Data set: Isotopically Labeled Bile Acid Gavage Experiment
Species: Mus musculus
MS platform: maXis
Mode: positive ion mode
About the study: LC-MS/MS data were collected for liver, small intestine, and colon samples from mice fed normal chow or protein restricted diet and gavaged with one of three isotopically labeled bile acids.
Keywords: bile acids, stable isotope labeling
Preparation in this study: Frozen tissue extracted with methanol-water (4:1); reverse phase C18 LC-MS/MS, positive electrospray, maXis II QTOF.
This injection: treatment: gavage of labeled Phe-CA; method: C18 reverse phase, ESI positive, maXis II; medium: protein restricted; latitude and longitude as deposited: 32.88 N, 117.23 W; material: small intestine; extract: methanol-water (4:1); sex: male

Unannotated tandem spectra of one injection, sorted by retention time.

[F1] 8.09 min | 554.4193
95.0854=51
112.0280=86
121.0329=37
121.0999=49
131.0010=121
149.0102=75
198.1279=40
207.1318=127
223.0475=133
244.1508=394
253.1550=54
265.2533=56
321.2086=252
322.2134=52
339.2209=539
339.2869=90
340.2245=150
357.2304=169
358.2350=42
376.2731=1000
376.7743=449
377.2767=106
377.7750=37
395.2467=82
413.2588=74

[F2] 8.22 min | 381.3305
111.0369=59
113.0193=34
127.0303=39
129.0473=215
131.0260=38
145.0414=92
147.0370=54
149.1332=37
177.0161=29
347.2878=75
363.3183=96
364.3217=65
365.2956=78
379.2858=49
381.3284=1000

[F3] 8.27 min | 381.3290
111.0368=152
113.0167=71
118.0869=43
129.0480=242
145.0430=135
149.0111=43
163.0701=32
181.0807=43
184.8893=30
253.1078=29
291.1955=36
345.2081=30
347.2928=69
363.3195=108
364.3180=45
365.3062=61
366.2986=30
381.3282=1000

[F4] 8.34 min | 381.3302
111.0368=161
123.0412=65
127.0331=71
129.0485=257
130.0467=52
131.0251=70
145.0422=281
179.1034=38
249.1092=42
347.2888=46
363.3186=156
365.3002=92
366.3026=45
381.3302=1000

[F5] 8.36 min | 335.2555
81.0703=62
83.0857=33
95.0853=43
97.0988=29
107.0857=29
121.1017=31
138.1345=29
149.1320=34
295.1923=52
296.1929=38
313.2089=66
319.1861=29
331.2129=110
333.1541=75
335.2557=1000

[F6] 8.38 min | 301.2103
83.0880=106
84.0902=58
89.0582=70
96.0898=85
103.0757=195
105.0667=45
109.1017=64
153.1277=40
257.2464=127
258.2492=335
276.2603=104
301.2108=1000

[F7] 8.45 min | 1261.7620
138.0546=31
144.0653=31
186.0755=213
204.0862=449
205.0892=46
366.1392=1000
367.1423=157
572.5255=59

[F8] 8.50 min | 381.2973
111.0362=183
129.0463=219
130.9987=174
142.9968=204
156.9778=136
157.0152=149
167.0338=197
169.0401=119
170.9950=335
172.9898=184
174.9885=343
176.9883=170
177.0871=141
181.0508=114
183.0475=139
184.9845=126
185.0112=309
187.0027=144
189.0049=397
199.0020=163
199.0263=258
200.9949=113
201.0190=158
203.0203=227
209.0801=165
213.0409=112
363.3195=177
381.2961=1000

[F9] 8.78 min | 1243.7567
126.0546=43
144.0660=44
186.0756=256
204.0864=532
205.0886=37
366.1391=1000
367.1421=183
536.5044=73

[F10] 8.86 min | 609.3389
123.0408=56
193.0856=24
200.9520=214
226.9498=22
251.1207=20
282.8933=16
459.3358=18
606.4547=18
607.3284=38
607.4295=16
609.3393=1000

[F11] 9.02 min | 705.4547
184.0728=1000
185.0736=45
226.9505=55
335.2553=52
349.1986=106
393.1879=161
394.1915=45
705.4561=117

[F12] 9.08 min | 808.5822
86.0960=40
146.9813=224
184.0730=1000
185.0766=50
601.5153=34
603.5368=61
623.4985=43
625.5135=186
626.5202=80
747.4876=36
749.5086=179
750.5140=78
751.5172=35
806.5636=72
808.5833=263

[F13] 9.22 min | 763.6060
184.0728=932
185.0758=72
226.9509=34
360.3238=51
393.2973=1000
394.3011=243
395.3049=40
760.5870=69
761.5881=42

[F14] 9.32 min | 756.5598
184.0729=72
756.5597=1000

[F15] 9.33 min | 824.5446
184.0733=37
756.5587=1000
757.5626=407
758.5668=104

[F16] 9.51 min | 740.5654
123.0397=7
158.9645=10
184.0741=34
185.0788=7
195.0980=8
197.0753=7
200.9530=47
209.0768=7
211.0955=6
216.9215=28
226.9498=12
335.1495=7
336.9224=10
339.2265=14
349.2134=11
389.2994=6
404.9098=7
435.2461=7
507.4238=21
508.4295=6
556.5133=6
560.5021=29
684.4958=18
737.5101=8
737.6458=11
738.5153=6
738.6409=15
740.5646=1000

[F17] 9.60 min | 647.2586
142.9379=279
164.9199=1000
166.9219=35
232.9068=457
511.2821=46
645.4706=59

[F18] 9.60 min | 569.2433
90.9760=34
142.9386=124
158.9636=79
164.9198=1000
166.9158=48
226.9522=108

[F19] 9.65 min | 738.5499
142.9376=6
164.9197=23
184.0735=33
226.9518=6
237.1139=5
484.3266=5
507.4131=11
597.4879=7
735.5087=6
735.5636=9
738.5494=1000

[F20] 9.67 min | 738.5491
123.0419=5
142.9382=8
164.9191=11
184.0732=62
185.0765=8
200.9511=5
226.9475=5
311.2561=15
312.2654=5
339.2293=6
484.3257=8
507.4128=7
558.4864=7
560.4998=6
597.4860=25
598.4903=13
599.4959=6
735.4915=8
735.5661=8
738.5505=1000

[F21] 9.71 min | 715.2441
142.9382=182
164.9201=1000
166.9176=61
174.9525=35
184.0748=52
200.9514=41
226.9520=55
232.9077=584
233.9092=39
234.9034=49
300.8968=84
511.2872=55
647.2606=35
713.3635=30
713.5101=49

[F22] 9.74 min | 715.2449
123.0435=31
142.9396=178
158.9641=34
164.9196=1000
184.0716=64
200.9522=64
226.9497=67
232.9068=803
234.9081=34
250.9168=31
300.8933=144
647.2580=34

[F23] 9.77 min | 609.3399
90.9764=18
123.0383=22
142.9402=36
164.9201=188
165.0488=14
184.0730=21
195.0989=17
200.9517=443
210.0834=14
226.9505=61
237.1147=27
251.1241=24
253.1023=15
309.1298=23
336.9251=85
606.4407=17
607.3244=105
607.4084=21
607.4490=22
609.3408=1000

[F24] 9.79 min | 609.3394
123.0417=25
142.9387=49
158.9662=30
164.9208=146
166.9137=18
179.0697=17
181.0841=25
184.0744=28
200.9511=381
201.9588=12
209.0792=21
226.9525=41
235.1349=12
237.1100=22
253.1063=13
268.9411=16
293.1410=15
336.9271=79
339.1454=12
365.1542=12
369.1907=12
607.3278=79
609.3395=1000

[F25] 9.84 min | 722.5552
90.9766=5
142.9386=11
158.9622=13
164.9202=13
184.0729=127
185.0766=11
200.9498=11
216.9243=7
226.9483=11
253.1046=7
310.9310=8
326.9127=6
539.5244=15
540.5284=8
542.4869=8
557.5266=7
558.5339=5
685.4341=17
719.4941=9
719.5408=5
720.4553=6
722.5547=1000

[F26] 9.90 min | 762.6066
158.9634=44
164.0088=41
184.0727=1000
185.0752=84
200.9522=69
216.9227=134
218.9208=43
226.9507=342
282.2777=78
300.2892=52
327.2278=45
339.2909=46
352.8982=101
362.9254=33
420.8842=61
435.2531=59
582.5479=139
583.5513=62
600.5552=45
619.4707=43
623.5035=187
624.5071=80
717.4998=39
718.5052=33
759.5679=40
760.4974=55
760.5839=80

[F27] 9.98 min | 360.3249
90.9764=1000
158.9639=611
162.9940=107
226.9502=267
340.2254=85

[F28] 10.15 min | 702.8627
90.9759=37
123.0424=55
158.9634=177
164.9233=33
184.0738=110
193.0829=49
197.0788=32
200.9523=92
216.9232=49
218.9188=33
226.9510=1000
227.9536=61
271.1135=37
294.9399=50
327.1370=34
362.9263=124
393.2617=33
632.4971=55
699.3718=40
699.5182=44
700.4314=30

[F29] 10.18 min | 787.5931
158.9626=36
164.9192=33
184.0730=1000
185.0766=54
200.9506=35
226.9519=72
310.9267=30
495.2917=31
785.5866=45
787.5908=671

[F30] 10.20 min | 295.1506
90.9765=1000
137.0573=46
158.9634=338
179.0663=170
179.0999=52
195.0966=68
205.0819=50
221.1138=64
226.9520=116
235.0937=69
237.1066=155
295.1487=54

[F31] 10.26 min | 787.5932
158.9642=23
164.0075=38
184.0726=727
185.0763=47
200.9520=48
216.9205=32
226.9510=94
310.9277=23
362.9267=23
378.9155=31
645.4825=34
785.5827=36
787.5899=1000

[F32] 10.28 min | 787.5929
158.9646=26
164.0078=39
184.0731=723
185.0759=38
200.9504=23
216.9213=50
226.9515=101
310.9256=26
645.4893=47
646.4873=25
743.4643=35
785.5670=48
787.5903=1000

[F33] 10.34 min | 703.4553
90.9771=41
158.9636=203
195.1008=30
197.0802=51
200.9512=78
216.9203=39
218.9166=37
226.9512=1000
227.9538=37
294.9400=47
362.9269=133
363.9319=32
365.1560=36
430.9129=60
667.2373=33
700.5951=52
701.3834=81
701.4242=95
701.5695=32
703.4558=304

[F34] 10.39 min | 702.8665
90.9749=64
123.0414=45
158.9639=218
193.0820=40
200.9511=52
226.9518=1000
294.9395=71
362.9278=108
430.9109=55
576.4943=91
578.5121=185
579.5132=46
633.5001=42
671.3820=71
672.3895=47
699.4061=39
700.4139=42

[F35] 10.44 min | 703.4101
90.9769=79
158.9635=220
181.0810=33
195.0994=50
197.0771=43
200.9519=51
216.9201=59
226.9504=1000
227.9556=54
294.9386=38
362.9250=135
430.9144=42
483.2238=50
645.3719=68
671.3831=398
672.3885=187
673.3979=50
685.4027=50
700.5557=33
701.3994=37
701.4339=40
701.5410=33
703.4089=189

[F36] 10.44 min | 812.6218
123.0417=8
137.0577=7
158.9623=16
164.9234=8
184.0732=40
200.9520=30
216.9210=23
218.9199=13
226.9504=55
336.9240=13
339.2307=13
340.2237=8
352.8955=11
362.9233=13
404.9207=12
420.8793=7
507.4166=14
521.3087=7
625.5250=8
636.5905=8
654.5967=16
750.5172=10
809.4948=10
809.5795=13
809.6535=11
810.6011=15
810.6696=7
812.6227=1000

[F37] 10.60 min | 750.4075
216.9218=36
226.9509=45
709.3806=1000
710.3839=468
711.3795=551
712.3827=190

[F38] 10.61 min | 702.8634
90.9774=64
158.9639=304
197.0779=43
200.9509=44
226.9516=1000
294.9390=46
362.9268=199
430.9135=57
671.3754=65

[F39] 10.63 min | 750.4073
709.3811=1000
710.3840=470
711.3805=497
712.3821=184

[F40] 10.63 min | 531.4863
90.9772=44
121.0625=17
123.0416=39
137.0530=15
158.9635=75
165.0524=15
189.0487=23
190.9245=29
191.0276=36
193.0830=24
197.0763=24
200.9532=191
209.0771=22
216.9231=24
221.0774=14
226.9528=22
233.1146=16
251.0880=26
253.1034=16
260.9548=21
267.1201=17
269.1372=13
293.1365=14
353.1267=14
375.2097=14
529.3791=38
529.4525=25
531.4865=1000

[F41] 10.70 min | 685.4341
90.9754=60
123.0391=61
137.0562=24
158.9625=97
162.9964=32
177.0901=23
179.0682=26
197.0780=29
200.9531=64
209.0751=35
211.0896=25
216.9219=392
218.9187=75
223.0956=23
226.9511=222
235.1295=35
237.1078=53
253.1450=24
254.1143=26
255.1203=25
269.1378=28
284.9044=25
352.8940=52
410.8611=28
683.3724=26
683.4929=37
683.6265=60
685.4373=1000

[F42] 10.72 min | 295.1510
90.9763=1000
123.0403=61
124.0449=39
154.0865=43
158.9643=467
179.0694=114
180.0767=44
195.1017=88
223.0964=46
226.9526=46
235.0917=99
235.1307=35
237.1087=191
293.1357=90
295.1522=137

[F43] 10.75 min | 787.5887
80.9477=5
123.0406=14
135.0025=6
137.0581=7
158.9617=10
184.0723=47
197.0775=8
200.9517=19
209.0760=7
216.9210=12
226.9511=48
227.9537=11
238.1133=5
243.9401=10
253.1066=6
281.1019=6
294.9430=5
295.1506=7
310.9237=7
311.0074=6
336.9271=9
362.9261=10
378.9182=6
645.4760=8
784.6348=6
785.5898=13
785.6563=10
787.5885=1000

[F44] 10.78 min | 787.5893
158.9641=10
181.0838=16
184.0721=32
185.0788=5
193.0834=7
200.9499=12
211.0983=6
216.9226=5
226.9522=16
237.1078=10
239.1292=5
251.1253=11
255.1207=5
310.9253=6
362.9251=8
369.1920=5
379.9191=6
560.5013=30
561.5071=9
784.5798=7
784.6628=14
785.4719=5
785.5924=18
787.5886=1000

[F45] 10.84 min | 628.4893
90.9760=100
123.0406=103
137.0549=53
158.9627=172
181.0854=92
183.0617=45
195.0963=57
200.9492=117
211.0928=46
216.9231=159
218.9195=188
221.1238=43
226.9518=375
227.9538=43
237.1117=59
253.1022=48
279.1559=40
288.1536=46
295.1136=44
354.9010=57
560.5037=1000
561.5031=337
562.5065=85
625.3091=88
625.4820=54
626.3351=50
626.4872=64
628.4946=77

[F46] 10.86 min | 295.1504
90.9768=1000
123.0396=90
158.9637=367
179.0667=216
180.0679=45
195.0989=38
221.0820=43
226.9495=94
235.0934=81
237.1093=192
238.1148=38
293.1389=39
293.1697=40
295.1497=69

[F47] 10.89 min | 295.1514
90.9759=1000
123.0403=125
158.9639=381
179.0681=269
195.0966=62
221.1121=43
226.9494=45
235.1304=38
236.0992=43
237.1109=258
239.1292=35
293.1433=81

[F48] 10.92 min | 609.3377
90.9764=31
123.0383=27
124.0465=15
132.9858=16
135.0027=17
158.9636=52
193.0837=19
200.9517=480
201.9532=17
209.0780=19
216.9254=21
223.0945=22
226.9498=89
235.0934=21
237.1113=17
268.9572=22
336.9232=51
607.3265=75
607.4813=17
607.5184=28
609.3399=1000

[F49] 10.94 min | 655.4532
90.9758=80
123.0420=48
158.9620=78
197.0784=59
200.9512=87
216.9239=78
226.9503=116
231.0616=33
237.1093=76
253.1040=31
293.1329=32
295.1514=53
333.2364=35
351.1773=32
369.1845=33
586.5179=73
587.4651=1000
588.4646=255
589.4720=75
653.3365=62
653.5363=42

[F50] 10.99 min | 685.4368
90.9778=48
123.0412=62
137.0566=30
153.0495=20
158.9658=79
195.0968=33
197.0767=24
200.9532=25
211.0912=24
216.9222=144
218.9198=65
226.9524=164
237.1077=40
253.1045=31
255.1203=37
279.1652=24
307.1450=19
343.2274=29
352.8996=22
367.2067=23
613.4799=51
614.4830=347
615.4909=109
619.5198=51
683.4426=23
683.5291=25
683.6256=41
685.4356=1000

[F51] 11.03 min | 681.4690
90.9791=105
123.0419=116
158.9640=462
181.0792=76
193.0858=101
195.1009=77
200.9519=284
205.0482=141
216.9228=1000
226.9518=932
241.0054=83
251.1304=118
270.9811=88
272.9724=124
307.1581=81
337.2752=78
341.0165=73
349.1597=139
352.8965=101
354.8949=96
399.1807=83
437.1862=116
551.3292=78
613.4794=663
614.4848=373
615.4907=88
679.4557=156
679.5476=98
